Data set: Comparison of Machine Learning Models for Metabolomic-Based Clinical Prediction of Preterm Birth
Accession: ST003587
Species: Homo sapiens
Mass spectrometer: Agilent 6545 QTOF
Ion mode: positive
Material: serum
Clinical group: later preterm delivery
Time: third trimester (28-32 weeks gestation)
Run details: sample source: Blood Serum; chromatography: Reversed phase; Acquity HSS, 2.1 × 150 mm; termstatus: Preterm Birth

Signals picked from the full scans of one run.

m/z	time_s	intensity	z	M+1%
231.174	567	7.9e2	-	-
227.102	567	5.5e2	-	-
401.174	567	5.4e2	-	-
329.207	567	1.7e3	1	22
413.169	567	1.5e3	-	-
660.487	567	1.1e3	1	33
407.153	567	8.4e2	-	-
323.200	567	3.3e3	1	17
325.176	567	8.2e2	-	-
341.673	567	7.9e2	2	35
463.163	567	7.0e2	-	-
367.208	567	6.8e2	-	-
204.080	568	2.1e3	2	24
502.838	568	1.4e3	2	59
505.315	568	3.3e3	2	48
478.291	568	7.8e2	-	-
295.187	569	1.5e3	-	-
332.330	569	7.4e2	-	-
277.177	569	6.4e2	-	-
333.166	569	6.4e2	-	-
337.104	569	1.9e3	1	16
480.825	570	1.6e3	2	63
327.192	570	5.1e2	-	-
506.319	570	5.7e2	-	-
387.270	570	7.8e2	-	-
484.306	570	6.5e2	-	-
227.201	570	6.2e2	-	-
310.156	571	7.9e2	-	-
502.291	571	7.8e2	-	-
332.138	571	3.7e3	1	17
715.237	571	2.3e3	1	28
317.172	571	1.2e3	-	-
319.225	571	1.2e3	-	-
372.109	571	9.5e2	-	-
644.903	571	5.6e2	-	-
341.207	572	2.5e3	1	18
713.240	572	1.4e3	1	31
215.582	572	1.0e3	-	-
350.127	572	8.8e2	-	-
472.311	572	6.9e2	2	49
279.156	572	2.4e3	-	-
483.303	572	4.1e3	2	45
450.298	572	7.2e2	-	-
423.198	572	5.6e2	-	-
288.633	573	6.3e2	-	-
616.461	573	9.5e2	1	36
644.401	574	7.6e2	-	-
357.278	574	1.2e3	1	26
482.324	574	1.2e3	-	-
209.153	574	9.0e2	-	-
200.201	574	8.1e2	-	-
568.337	574	5.3e2	-	-
504.305	575	5.2e2	-	-
566.320	575	2.8e3	-	-
291.646	575	2.0e3	2	29
383.166	575	6.1e2	-	-
373.197	575	8.2e2	-	-
458.812	576	1.8e3	2	58
462.292	576	7.8e2	-	-
567.324	576	6.5e2	-	-
377.192	576	1.2e3	-	-
622.389	576	1.2e3	-	-
347.161	576	9.4e2	-	-
899.589	576	5.1e2	-	-
284.330	577	2.0e3	1	20
622.890	577	9.3e2	-	-
677.442	578	6.1e2	-	-
597.898	578	9.6e2	-	-
311.126	578	6.3e2	-	-
481.277	578	5.8e2	-	-
359.218	578	2.1e3	1	21
335.218	578	1.1e3	-	-
285.101	578	9.5e2	-	-
250.180	578	8.5e2	-	-
619.911	578	6.2e2	2	74
347.181	578	5.5e2	-	-
526.300	579	2.8e3	1	25
500.273	579	2.6e3	1	23
258.623	579	1.6e3	2	32
453.244	579	2.4e3	1	20
600.376	579	1.7e3	2	61
179.106	579	1.6e3	-	-
363.177	579	1.5e3	1	21
291.231	579	1.9e3	1	21
605.385	579	8.2e2	1	42
235.169	579	7.3e2	-	-
548.274	579	6.3e2	-	-
436.798	580	1.7e3	-	-
347.218	580	1.1e3	-	-
123.044	580	6.6e2	-	-
598.399	580	5.3e2	-	-
524.273	580	1.8e3	-	-
270.623	580	1.3e3	-	-
428.285	580	6.0e2	-	-
578.363	581	2.2e3	-	-
437.300	581	8.8e2	-	-
572.435	581	9.4e2	-	-
293.150	581	7.5e2	-	-
140.068	581	1.8e3	-	-
578.392	581	1.6e3	-	-
